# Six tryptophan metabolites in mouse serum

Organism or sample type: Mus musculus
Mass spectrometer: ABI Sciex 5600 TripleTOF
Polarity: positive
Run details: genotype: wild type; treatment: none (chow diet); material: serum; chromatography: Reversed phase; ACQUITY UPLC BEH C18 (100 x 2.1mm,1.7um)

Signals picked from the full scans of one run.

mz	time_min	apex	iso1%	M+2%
303.177	6.56	2.4e3	17	-
283.114	6.56	1.3e3	-	-
594.354	6.56	6.3e2	84	-
727.409	6.56	4.4e2	-	-
281.196	6.56	4.3e2	-	-
459.094	6.56	4.2e2	-	-
997.591	6.56	3.7e2	-	-
619.878	6.56	3.6e2	-	-
476.264	6.56	3.4e2	-	-
671.869	6.56	3.2e2	-	-
885.515	6.56	2.8e2	-	-
726.914	6.56	2.7e2	-	-
942.066	6.56	2.2e2	-	-
309.203	6.56	1.9e2	-	-
126.963	6.56	1.1e2	-	-
721.422	6.61	2.8e3	43	-
552.257	6.61	9.1e2	-	-
391.190	6.61	6.8e2	-	-
650.866	6.61	4.4e2	72	-
714.399	6.61	3.0e2	-	-
608.340	6.61	2.8e2	-	-
657.870	6.61	1.8e2	-	-
586.860	6.61	1.6e2	-	-
241.142	6.65	1.9e3	-	-
509.817	6.69	5.6e2	78	-
265.104	6.69	5.0e2	-	-
205.083	6.69	2.5e2	-	-
738.397	6.69	2.3e2	-	-
515.818	6.69	2.1e2	-	-
263.086	6.74	2.6e3	-	-
314.065	6.74	2.5e3	-	-
649.887	6.74	4.9e2	113	-
705.423	6.74	4.8e2	-	-
516.321	6.74	4.1e2	-	-
641.895	6.74	3.1e2	48	-
996.585	6.74	2.5e2	-	-
544.331	6.74	2.4e2	-	-
675.415	6.74	1.9e2	-	-
600.363	6.74	1.7e2	-	-
943.557	6.78	2.6e3	-	-
800.462	6.78	8.0e2	-	-
762.434	6.78	7.8e2	-	-
565.351	6.78	7.2e2	55	-
672.374	6.78	6.3e2	-	-
675.915	6.78	5.2e2	-	-
532.299	6.78	4.6e2	-	-
211.096	6.78	4.1e2	-	-
387.067	6.78	4.0e2	-	-
998.094	6.78	3.8e2	-	-
707.406	6.78	3.4e2	-	-
663.875	6.78	3.1e2	-	-
71.928	6.78	2.7e2	-	-
688.101	6.78	2.3e2	-	-
832.490	6.82	2.4e3	50	22
153.091	6.82	1.6e3	-	-
285.130	6.82	9.8e2	-	-
405.759	6.82	6.7e2	29	-
719.408	6.82	5.4e2	-	-
181.085	6.82	5.0e2	-	-
789.461	6.82	2.5e2	-	-
735.436	6.82	2.3e2	-	-
587.333	6.87	7.9e2	50	-
705.923	6.87	3.1e2	-	-
580.345	6.87	2.5e2	-	-
330.075	6.91	1.7e3	-	-
209.077	6.91	1.5e3	-	-
137.095	6.91	1.4e3	-	-
151.075	6.91	1.2e3	-	-
416.284	6.91	9.4e2	-	-
173.080	6.91	8.0e2	-	-
399.258	6.91	7.9e2	-	-
119.085	6.91	7.5e2	-	-
444.315	6.91	7.0e2	-	-
165.091	6.91	5.6e2	-	-
123.080	6.91	4.4e2	-	-
122.095	6.91	2.1e2	-	-
642.868	6.95	9.1e2	102	-
130.965	6.95	8.1e2	-	-
112.955	6.95	7.6e2	-	-
817.467	6.95	7.5e2	72	-
761.941	6.95	6.6e2	-	-
620.885	6.95	5.5e2	79	-
782.935	6.95	5.1e2	89	-
838.473	6.95	3.9e2	-	-
846.475	6.95	3.5e2	-	-
720.410	6.95	3.3e2	-	-
209.116	6.95	2.9e2	-	-
735.403	6.95	2.6e2	-	-
208.943	6.95	2.5e2	-	-
832.974	6.95	2.5e2	-	-
775.948	6.95	2.2e2	150	-
991.615	6.99	2.1e3	-	-
933.401	6.99	2.0e3	-	-
991.738	6.99	2.0e3	-	-
991.677	6.99	1.8e3	-	-
881.601	6.99	1.7e3	-	-
991.801	6.99	1.6e3	-	-
933.462	6.99	1.6e3	-	-
881.656	6.99	1.5e3	-	-
933.344	6.99	1.5e3	-	-
991.867	6.99	1.3e3	-	-
933.577	6.99	1.3e3	-	-
933.282	6.99	1.2e3	-	-
881.436	6.99	1.2e3	-	-
881.494	6.99	1.1e3	-	-
944.561	6.99	9.7e2	29	-
933.167	6.99	9.6e2	-	-
933.638	6.99	9.4e2	-	-
835.202	6.99	9.0e2	-	-
325.221	6.99	8.6e2	-	-
991.423	6.99	8.3e2	155	-
881.545	6.99	6.7e2	-	-
167.104	6.99	5.4e2	-	-
881.378	6.99	5.3e2	187	-
435.219	6.99	5.0e2	-	-
370.280	6.99	4.3e2	-	-
881.877	6.99	4.2e2	-	-
544.663	6.99	4.2e2	-	-
657.870	6.99	4.1e2	87	-
760.954	6.99	4.0e2	127	-
327.139	6.99	3.8e2	-	-
571.352	6.99	3.6e2	-	-
762.934	6.99	3.5e2	-	-
507.640	6.99	3.5e2	96	-
631.877	6.99	3.4e2	-	-
654.401	6.99	3.2e2	101	-
899.531	6.99	3.0e2	-	-
627.388	6.99	3.0e2	-	-
602.339	6.99	2.7e2	-	-
691.410	6.99	2.7e2	-	-
203.052	6.99	2.3e2	-	-
836.523	6.99	2.2e2	-	-
190.932	6.99	2.1e2	-	-
784.442	6.99	2.0e2	-	-
83.996	6.99	1.7e2	-	-
109.100	7.04	6.8e2	-	-
461.290	7.04	6.0e2	36	-
676.417	7.04	5.2e2	59	-
755.381	7.04	4.8e2	-	-
846.507	7.04	4.5e2	-	-
866.455	7.04	3.1e2	-	-
839.982	7.04	3.0e2	-	-
858.508	7.04	2.7e2	-	-
124.964	7.04	2.6e2	-	-
697.425	7.04	2.5e2	-	-
313.144	7.04	2.4e2	-	-
589.344	7.04	2.3e2	-	-
624.369	7.04	2.3e2	-	-
217.104	7.04	1.8e2	-	-
267.120	7.08	2.8e3	15	-
158.960	7.08	1.1e3	-	-
290.195	7.08	1.1e3	-	-
227.126	7.08	7.9e2	-	-
213.110	7.08	5.8e2	-	-
245.137	7.08	4.7e2	-	-
626.886	7.08	2.2e2	-	-
155.106	7.12	9.2e2	-	-
731.951	7.12	4.8e2	-	-
936.546	7.12	4.4e2	-	-
572.858	7.12	3.9e2	-	-
413.264	7.12	3.7e2	-	-
361.181	7.12	3.3e2	-	-
957.565	7.12	2.9e2	-	-
714.405	7.12	2.7e2	-	-
682.923	7.12	2.5e2	-	-
688.422	7.12	2.4e2	-	-
710.941	7.12	2.1e2	-	-
61.039	7.12	1.9e2	-	-
235.093	7.17	2.5e3	-	-
539.302	7.17	2.3e3	-	-
753.934	7.17	1.2e3	97	-
698.403	7.17	1.1e3	76	-
177.089	7.17	1.1e3	-	-
873.501	7.17	7.2e2	-	-
929.037	7.17	6.4e2	-	-
830.476	7.17	5.9e2	83	-
886.513	7.17	5.6e2	106	-
516.826	7.17	5.4e2	96	-
581.686	7.17	4.2e2	120	-
655.403	7.17	4.1e2	-	-
538.808	7.17	3.9e2	-	-
894.007	7.17	3.4e2	93	-
874.007	7.17	3.4e2	-	-
787.484	7.17	3.4e2	-	-
275.125	7.17	2.7e2	-	-
814.485	7.17	2.5e2	-	-
598.700	7.17	2.2e2	-	-
140.067	7.17	1.9e2	-	-
193.083	7.17	1.4e2	-	-
239.088	7.21	8.4e2	-	-
488.339	7.21	6.4e2	-	-
941.537	7.21	4.1e2	-	-
583.348	7.21	3.0e2	-	-
950.546	7.21	3.0e2	-	-
769.942	7.21	2.5e2	-	-
692.414	7.21	1.9e2	-	-
269.135	7.25	2.7e3	-	-
460.309	7.25	7.8e2	-	-
443.282	7.25	6.3e2	-	-
229.141	7.25	4.4e2	-	-
